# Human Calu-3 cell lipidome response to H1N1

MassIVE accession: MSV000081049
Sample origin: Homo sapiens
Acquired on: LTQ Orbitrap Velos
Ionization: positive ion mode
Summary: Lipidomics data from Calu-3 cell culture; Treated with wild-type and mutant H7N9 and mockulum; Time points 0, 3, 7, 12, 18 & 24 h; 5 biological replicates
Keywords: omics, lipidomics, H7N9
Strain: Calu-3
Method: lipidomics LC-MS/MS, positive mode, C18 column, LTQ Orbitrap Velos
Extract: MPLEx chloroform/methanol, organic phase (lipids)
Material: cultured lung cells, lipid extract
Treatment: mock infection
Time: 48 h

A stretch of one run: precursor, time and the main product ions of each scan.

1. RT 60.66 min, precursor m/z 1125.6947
439.4707;1|493.5334;2|523.3403;2|627.4755;2|
698.8098;1|769.4563;1|843.4554;1|899.5165;31|
923.8612;1|954.6239;3|955.6697;86|956.6605;4|
1011.7266;100|1012.9482;2|1038.9106;2|1046.5370;1|
1066.0000;4|1067.6528;40|1070.5459;1|1078.0356;1|
1079.8757;2|1095.1736;1

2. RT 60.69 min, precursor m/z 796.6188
184.1010;2|591.8839;1|613.8013;3|614.8818;1|
616.7341;11|618.9016;2|634.6990;11|736.6229;1|
737.6877;100|738.7797;1|739.6780;1

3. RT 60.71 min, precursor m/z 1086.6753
206.7947;5|235.0268;6|255.1412;2|470.0559;15|
480.5182;7|498.4447;27|565.3483;12|632.8450;4|
762.5460;7|790.7198;31|852.9083;8|984.6779;9|
1012.5896;34|1013.7985;86|1014.6355;20|1027.0312;11|
1069.1526;66|1069.8463;100

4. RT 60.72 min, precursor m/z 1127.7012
774.8456;9|841.7347;7|843.6368;10|847.8105;8|
899.6698;11|900.6166;32|901.7997;34|955.8629;20|
956.5874;42|957.5054;100|998.9791;10|1012.8033;63|
1013.7625;87|1067.8153;40|1068.8440;14|1069.8098;40|
1071.3121;5|1081.8914;11|1093.3291;8|1109.8291;9|
1110.4902;7|1111.7504;5

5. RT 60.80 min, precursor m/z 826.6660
183.9954;100|185.1301;8|186.0793;4|507.5003;2|
511.4406;3|522.4548;2|531.8417;3|559.4249;2|
560.4409;1|590.2236;1|591.6547;1|619.9253;2|
633.7488;1|641.6962;4|643.6637;2|685.6960;64|
686.5627;2|739.8635;2|767.5829;15|782.7000;2|
796.7458;2|817.3552;5

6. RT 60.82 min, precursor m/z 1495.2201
720.5590;14|721.6370;15|722.7215;2|734.7106;2|
735.6965;3|746.6430;10|747.6481;15|748.6696;100|
749.6577;15|750.6656;3|761.6876;3|762.6793;14|
763.7386;2|774.6768;13|775.6888;16|776.7188;5|
789.6750;3|833.8846;3|931.0442;2|931.8839;8|
1436.2819;2|1437.1865;6

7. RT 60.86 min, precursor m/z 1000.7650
364.2859;26|391.8958;35|492.5077;28|493.5405;34|
544.4025;46|656.9167;48|657.7451;78|658.7296;99|
660.8503;30|674.6270;71|675.7473;100|676.7894;96|
719.9685;55|760.5662;29|774.7595;39|798.9330;31|
819.9419;28|938.9967;45|941.5549;26|952.6317;23|
982.5845;100|983.8708;35

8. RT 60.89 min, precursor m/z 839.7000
184.1410;7|417.1281;5|487.2548;5|497.4030;5|
515.3661;11|517.3737;4|518.4177;4|523.8779;3|
543.3052;3|549.2488;5|561.5221;3|599.2952;3|
655.6822;6|656.7084;20|657.5325;8|688.6674;5|
731.7114;4|779.9065;10|780.6985;100|781.6572;10|
821.8065;3|839.6960;33

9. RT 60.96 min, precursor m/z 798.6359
184.0941;63|408.0056;4|462.3991;5|492.3603;10|
532.8906;4|534.6039;6|558.5499;8|591.8212;6|
615.6180;2|617.7438;4|618.6947;7|620.7601;7|
738.5846;6|739.6082;100|753.5204;5|763.1006;8|
781.0018;8

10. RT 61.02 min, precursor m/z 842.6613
184.0332;100|306.1163;4|472.7695;2|488.2754;2|
503.2780;3|504.3717;2|519.1696;3|523.1797;7|
532.3618;2|543.5277;5|578.2450;6|645.7670;5|
657.8124;5|755.6378;4|783.6688;3|787.5260;4|
824.8400;6

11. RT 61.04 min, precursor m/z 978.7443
374.2877;8|445.1072;11|635.8419;9|637.9824;13|
639.8660;8|640.6279;10|655.1989;9|672.4937;7|
795.6755;15|796.7184;85|814.6255;8|853.7286;14|
855.6967;30|890.8446;9|891.7153;15|897.7556;8|
910.7466;13|943.3055;8|946.5417;10|959.7640;15|
960.9290;100|961.7379;29

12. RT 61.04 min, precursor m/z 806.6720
93.0701;3|95.0857;5|119.0854;4|120.9661;3|
121.1012;4|146.9818;4|164.0084;4|184.0728;28|
252.2683;11|264.2682;100|266.2842;7|278.2841;46|
282.2792;11|296.2949;4|322.3462;8|361.2731;5|
387.2893;32|420.3235;9|492.3814;4|626.6226;3|
628.6368;5|763.5509;4

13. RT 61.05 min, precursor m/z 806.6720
278.2304;32|420.3642;6|492.4562;24|554.4922;4|
568.5870;5|579.9742;5|592.7592;6|623.7799;18|
626.7141;100|628.8187;20|632.6859;5|644.7572;24|
659.9994;8|665.9093;5|678.1998;5|683.6448;8|
747.7014;21|763.5938;15|777.0382;23|786.4320;4|
788.6436;15|806.6781;59

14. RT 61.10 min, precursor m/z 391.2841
93.1010;6|113.1374;8|121.0842;9|133.0378;7|
135.1439;7|145.0196;4|149.1638;12|159.1423;5|
173.1227;5|177.0988;7|187.1441;7|191.1468;4|
219.2504;8|231.2835;5|233.0946;5|235.1002;4|
261.1708;9|279.1822;31|294.2538;100|299.3382;7|
317.3028;14|373.3485;9

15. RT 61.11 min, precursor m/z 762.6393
184.0098;85|301.0954;42|494.2844;14|566.4828;31|
617.4680;29|639.8091;100|642.6016;92|664.6637;47|
751.2609;73|760.1433;9

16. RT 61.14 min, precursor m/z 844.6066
184.0281;100|184.9784;23|186.1527;6|452.1040;31|
460.3827;8|495.2748;14|537.6079;31|546.8986;17|
562.2620;9|659.7621;23|746.7150;58|782.0625;34|
785.7910;89|788.2936;5|801.5880;58|817.2233;32|
826.3873;20|832.1316;8

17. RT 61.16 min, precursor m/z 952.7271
361.0347;17|464.4831;64|489.4174;18|490.3672;100|
491.8598;25|493.4921;69|600.2372;62|628.7393;46|
684.9549;64|688.8131;21|712.5590;25|723.5619;21|
770.6907;25|828.7927;34|829.7367;15|836.5616;45|
838.8286;12|865.7429;58|877.0803;58|893.7872;35|
907.8873;49

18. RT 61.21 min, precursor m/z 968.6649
310.0206;8|352.8162;10|360.1537;8|366.3996;6|
547.4958;7|584.6339;8|639.7576;28|664.2429;10|
670.7423;20|677.4266;17|767.8506;16|768.5099;7|
771.9424;11|858.9077;8|880.1205;39|886.6689;6|
902.6072;23|908.4565;31|911.8850;43|926.0706;29|
950.1365;100|950.9792;37

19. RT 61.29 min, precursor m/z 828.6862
183.9840;100|184.9742;20|186.0785;6|491.5294;2|
505.2720;2|507.3441;3|576.3738;2|591.6750;7|
592.4872;2|643.7905;2|656.7287;2|659.2241;8|
667.0304;2|673.9263;3|685.7194;3|686.7987;4|
687.6403;44|709.4865;2|785.6324;8|798.7135;8|
810.8145;8|819.3180;7

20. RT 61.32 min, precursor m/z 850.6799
184.0230;62|185.0312;1|423.4651;2|564.5156;2|
667.6942;1|709.6172;100|710.4897;3|752.7874;2|
791.6902;8

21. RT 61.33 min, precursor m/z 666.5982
95.0856;1|97.1012;1|252.2690;1|264.2681;18|
265.2521;6|282.2788;32|300.2895;33|311.2942;3|
318.2999;17|349.3461;4|366.3719;2|408.3841;2|
612.6082;1|630.6173;13|648.6277;100

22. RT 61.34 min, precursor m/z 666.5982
327.2088;15|345.1476;13|347.0056;2|577.6679;3|
610.8002;3|623.5358;3|624.8578;2|634.3605;3|
636.7783;3|649.0247;4|666.6031;100

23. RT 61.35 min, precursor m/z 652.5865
202.1031;6|265.2050;4|285.2921;3|301.3518;3|
369.3542;6|484.6838;4|608.4731;4|634.6693;100|
641.0419;8

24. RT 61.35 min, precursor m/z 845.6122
91.0542;2|93.0699;2|95.0857;6|104.1070;3|
105.0699;3|107.0855;3|109.1011;4|119.0854;3|
120.9661;21|121.1012;3|124.9997;6|133.1010;2|
146.9816;42|164.0081;15|184.0730;100|185.0765;9|
186.0775;9|397.3669;5|663.5684;7|683.6004;3|
705.5778;11|787.5609;3

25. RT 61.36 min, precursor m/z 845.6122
184.1898;2|399.2133;2|409.6525;1|460.4579;1|
492.3916;2|535.0187;1|565.9015;1|594.1550;1|
661.7019;17|663.6960;6|705.6890;20|722.7133;1|
723.5581;3|724.4420;1|748.6063;6|751.6497;1|
787.5684;100|788.6334;3|789.6884;2|803.5687;23|
804.4677;3|828.9204;3

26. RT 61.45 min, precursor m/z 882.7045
378.1834;25|497.2315;14|518.2490;12|523.3639;16|
524.6042;33|545.1127;18|549.1987;13|574.7332;12|
610.4120;12|628.6656;12|642.4988;17|699.7847;19|
700.6661;16|715.8046;15|758.7009;20|822.5870;20|
823.7478;100|824.5811;18|838.1318;11|847.8116;16|
849.2300;32|864.7407;29

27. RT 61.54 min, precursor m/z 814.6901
184.0776;46|185.2126;6|384.3786;2|387.2747;2|
607.6621;2|620.7943;7|621.7717;2|630.7899;4|
631.7241;8|632.7439;75|633.7483;43|634.6982;100|
635.6575;8|636.8567;5|650.0275;7|650.7632;15|
651.8252;21|652.7715;46|655.2670;2|784.6167;4|
785.9346;4|796.8210;9

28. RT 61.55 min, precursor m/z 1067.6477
107.1429;2|120.1607;2|132.8463;2|189.0774;2|
214.9562;2|231.7547;2|242.1866;2|247.9130;2|
343.8198;2|387.7198;2|390.0348;9|513.7481;2|
553.4677;2|567.9586;3|787.3297;20|802.7879;3|
843.3930;85|899.4551;94|955.5189;100|957.8579;2|
1011.5825;19|1058.4218;3

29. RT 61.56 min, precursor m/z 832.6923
184.0706;56|184.8605;8|359.3016;16|387.3096;22|
446.3603;67|464.4498;6|472.4818;24|474.4829;100|
591.6855;11|647.0568;13|647.6954;42|649.7253;9|
691.7057;10|708.7832;4|709.6775;6|734.7078;5|
772.6398;7|773.6028;11|774.8160;17|789.3965;24|
814.8251;54|815.6362;6

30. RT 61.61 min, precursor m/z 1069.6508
140.9224;5|150.1170;6|247.3080;5|317.1972;5|
496.8110;7|548.4186;6|568.5336;5|634.4102;5|
708.3438;6|755.6687;6|788.3346;6|789.3365;15|
834.7754;6|843.3907;9|844.3962;39|845.3995;70|
900.4547;42|901.4627;93|956.5287;28|957.5218;100|
1013.5854;17|1063.3196;6

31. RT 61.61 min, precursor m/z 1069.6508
956.5615;4|957.5707;15|1012.6410;13|1013.6312;100|
1014.4734;3

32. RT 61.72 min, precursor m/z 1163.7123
514.1531;15|547.3806;17|591.7050;13|658.8477;16|
659.8584;20|677.7719;100|772.7762;12|775.5422;12|
777.5337;25|822.0269;16|825.4034;15|839.7008;33|
889.8663;21|897.3762;25|1002.1221;31|1010.6997;22|
1100.6217;14|1103.9526;12|1112.1962;18|1119.6116;15|
1145.6183;75|1146.2930;28

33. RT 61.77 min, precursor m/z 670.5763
255.0771;3|268.2289;2|283.2051;11|284.3149;6|
312.3651;4|329.1301;3|330.2741;5|348.1376;4|
360.3434;2|362.3514;2|386.3521;2|418.4814;3|
533.1162;2|536.4257;2|571.4121;2|581.3987;2|
626.2335;6|628.4422;3|634.6618;8|635.5268;2|
652.6882;100|653.4485;8

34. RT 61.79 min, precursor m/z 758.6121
184.0389;100|392.1986;13|462.1851;4|478.4791;4|
617.7108;5|634.6935;30|635.8506;13|676.5881;3|
718.7529;4|723.8292;4|735.2271;10

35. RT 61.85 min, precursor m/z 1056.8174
330.3369;18|390.0114;71|402.2712;22|456.3824;32|
462.3114;29|670.6324;25|671.3964;21|672.5982;23|
749.7737;18|751.7185;31|777.7062;28|787.5916;21|
862.7507;28|870.5912;25|971.1768;23|992.7969;21|
997.7665;53|1013.1256;36|1020.7145;63|1021.6993;23|
1038.7167;100|1039.7595;50

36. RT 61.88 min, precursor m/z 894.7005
184.2142;25|208.0811;26|306.0044;44|462.4188;24|
464.4736;34|490.4398;97|492.4734;58|518.4981;21|
589.7385;33|630.2172;19|687.7870;45|709.7009;44|
796.8494;53|807.6979;58|809.8112;17|834.7152;62|
835.6038;100|836.8521;40|854.2336;18|858.8136;17|
876.8872;59|885.4816;17

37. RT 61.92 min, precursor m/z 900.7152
309.9839;12|400.3815;5|464.3275;12|465.4044;10|
492.5184;33|493.4332;16|615.7484;4|619.6593;4|
717.5615;8|731.6975;3|759.7616;3|789.6924;4|
839.9375;8|840.7086;14|841.6793;17|843.4956;12|
844.4750;100|845.3091;22|846.7830;4|857.3951;6|
881.9554;13|884.0514;8

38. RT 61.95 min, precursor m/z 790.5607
184.1903;100|295.0157;9|322.7512;34|372.2903;15|
505.5088;3|605.6252;30|644.6229;17|649.5052;18|
666.7715;34|692.6376;6|714.9326;7|731.5989;21|
733.6631;20|747.5265;30|749.6328;10

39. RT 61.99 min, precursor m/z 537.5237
99.1041;7|111.1239;1|113.1267;7|123.1122;5|
125.1364;3|127.1457;9|137.1488;5|141.0873;17|
155.1526;20|165.1727;3|169.0839;14|179.2036;2|
221.2494;2|225.1732;35|239.2631;14|263.2593;23|
281.2358;100|282.1514;2|297.2775;29|299.2462;2|
519.9641;5|520.6620;2

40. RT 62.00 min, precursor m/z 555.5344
289.2422;24|291.1919;11|312.3518;19|315.2188;26|
458.4123;6|461.3617;15|498.1426;11|499.0043;22|
499.7024;36|513.2791;68|537.4802;100|546.5537;55

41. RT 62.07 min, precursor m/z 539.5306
113.0289;34|127.1089;34|137.0910;35|142.1561;37|
143.1770;20|156.1228;87|165.1964;23|170.1952;26|
185.2281;48|225.1367;42|239.2538;20|240.2614;35|
257.2595;32|263.3248;44|264.2205;34|265.2753;100|
281.3077;60|298.2016;99|371.2848;23|387.1121;32|
496.2458;18|507.3813;24

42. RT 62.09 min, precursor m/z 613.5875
161.1080;21|175.0518;10|225.2865;57|237.0520;18|
256.9551;8|281.3260;96|297.3190;100|298.2173;9|
315.3325;64|325.1131;11|357.1456;31|367.2228;8|
371.2632;28|373.3167;29|426.4538;6|440.4518;24|
461.5274;23|501.3809;20|553.4850;6|580.2581;15|
595.9620;17|596.8184;15

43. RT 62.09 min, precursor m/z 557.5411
242.9352;23|287.0338;37|319.3320;44|323.2804;46|
349.1082;100|462.3591;23|473.3961;62|499.1823;40|
512.5029;80|535.7844;39|539.6548;16|540.3510;37

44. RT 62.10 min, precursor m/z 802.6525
184.0242;100|185.0140;26|185.9924;7|661.7635;2|
759.5200;2|784.7439;7

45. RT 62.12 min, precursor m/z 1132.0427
371.9124;19|389.9344;29|474.3238;30|499.4498;32|
518.1611;25|522.5146;44|529.1804;18|577.5277;36|
623.5134;22|656.5235;42|688.0160;24|761.3965;43|
831.6790;38|839.6023;27|862.6288;17|880.6187;19|
923.6433;36|1047.5150;47|1071.6860;100|1075.9141;47|
1122.5686;81|1123.5071;91

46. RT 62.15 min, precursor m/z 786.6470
184.0752;59|364.7661;2|394.4369;4|396.3266;1|
462.3187;2|463.0872;14|489.3883;3|490.3392;4|
503.2072;3|504.3583;6|506.1167;12|524.4847;1|
675.1730;5|704.8851;4|727.7787;15|728.9484;4|
731.3468;100|752.4924;1

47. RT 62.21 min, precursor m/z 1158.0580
498.5787;23|499.4526;16|503.1431;14|620.0129;34|
855.7139;10|860.0092;12|874.7008;22|889.7830;41|
953.7896;43|995.9557;10|996.8019;75|1059.8856;26|
1075.7981;25|1097.9021;100|1098.8898;19|1114.9115;29|
1122.0173;19|1130.7211;81|1135.5061;36|1139.8131;40|
1148.8734;80

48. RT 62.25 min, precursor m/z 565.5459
121.1424;7|123.0868;9|134.9935;13|136.0803;9|
138.1791;7|149.1299;8|152.1651;6|163.1532;6|
164.1985;12|191.1784;6|205.1414;7|208.2040;7|
219.1547;6|220.2536;5|247.2508;5|282.2964;8|
289.3267;14|290.3507;36|291.3417;44|307.3575;39|
308.3412;100|309.3206;63

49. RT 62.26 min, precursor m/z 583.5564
240.2926;2|241.2482;2|313.2813;10|314.2871;31|
315.2574;16|340.2625;1|341.3093;1|563.7248;2|
564.7025;5|565.6039;100|566.4192;1|583.5504;6

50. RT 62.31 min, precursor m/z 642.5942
285.3304;4|313.2077;13|314.3694;9|339.3168;10|
340.3616;24|341.2941;24|342.2742;36|343.3937;15|
368.3965;10|369.3777;11|383.2792;9|397.4479;6|
422.3373;3|453.4922;5|461.3787;4|481.5077;6|
503.2025;3|565.6152;3|607.5993;87|608.8459;5|
624.6907;50|625.6055;100

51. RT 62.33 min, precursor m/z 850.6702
183.9921;100|405.2348;6|537.8427;7|538.4791;10|
584.4523;8|603.4698;5|643.7505;8|667.6317;5|
670.5613;20|687.1567;5|727.6646;32|791.5732;100|
806.8787;9|832.2679;5

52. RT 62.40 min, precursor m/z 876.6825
184.0582;100|378.2417;7|464.3870;7|492.5887;9|
504.5006;22|508.1507;19|633.5755;10|666.4868;7|
686.4447;7|693.7388;22|712.5879;9|714.7295;23|
716.5623;7|729.5918;9|736.1141;11|754.5753;8|
778.6577;8|817.5477;21|831.1154;9|858.6375;79|
859.7325;16|867.3838;7

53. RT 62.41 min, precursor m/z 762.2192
184.0248;100|185.0355;13|280.9925;31|281.9857;26|
283.0135;47|283.9969;14|284.9741;9|342.9396;7|
357.1208;8|393.2842;7|430.1030;10|431.1057;27|
432.0738;15|433.1380;14|504.1762;9|505.1387;45|
506.1189;29|507.1036;48|619.6642;7|620.6599;83|
743.6315;10|745.2550;6

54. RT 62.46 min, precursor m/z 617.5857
149.1114;6|223.2102;3|261.2985;6|263.2296;6|
265.2564;12|266.2468;21|275.2734;3|279.2233;56|
293.3131;7|307.2875;39|321.3539;4|335.3486;44|
341.2707;13|361.3543;6|368.4142;10|369.4084;10|
427.4343;3|543.7057;4|553.5977;4|559.6176;4|
581.6183;7|599.6481;100

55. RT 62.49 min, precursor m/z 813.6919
183.9816;100|208.0211;2|487.1726;2|489.3146;3|
549.3010;1|606.6475;1|651.6827;2|726.6199;1|
753.6624;2|754.6149;17|784.5618;1|795.7014;19

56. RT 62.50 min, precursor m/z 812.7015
183.9932;63|207.9627;7|390.3922;2|474.5302;2|
487.2382;3|488.3488;12|516.4136;2|572.8292;2|
605.4839;15|627.6206;8|629.7576;5|631.9525;3|
632.6912;9|650.7917;5|671.7141;2|714.7355;5|
725.7229;4|752.6274;9|753.6145;100|783.1185;2|
794.7496;7|795.6432;3

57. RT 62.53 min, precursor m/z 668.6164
95.0856;4|97.1012;4|109.1011;4|111.1168;2|
123.1168;2|254.2841;4|266.2839;37|283.2628;36|
284.2945;49|299.1792;1|302.3091;2|311.2942;53|
312.2975;26|313.3002;8|327.1743;7|328.1787;6|
329.1684;2|345.1844;2|366.3724;4|384.3832;11|
632.6332;12|650.6437;100

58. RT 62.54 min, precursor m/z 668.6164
233.8267;9|263.2657;30|301.2581;45|327.2362;43|
328.3083;12|329.2459;99|345.3064;77|347.3525;19|
568.3809;47|598.7577;38|609.5461;26|610.4150;10|
624.6187;100|625.6268;50|637.6215;26|638.8845;46|
650.7332;75|651.7343;19

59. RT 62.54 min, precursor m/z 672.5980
333.2731;14|339.2888;100|340.2923;73|361.2709;63|
362.2751;29|367.3197;62|368.3226;50|389.3034;43|
390.3044;30|654.4868;20

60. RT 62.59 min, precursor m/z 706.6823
184.0730;100|185.0766;2|231.9100;1|354.4246;1|
442.7935;1|453.2197;2|454.2231;2|565.5558;1|
580.3619;4
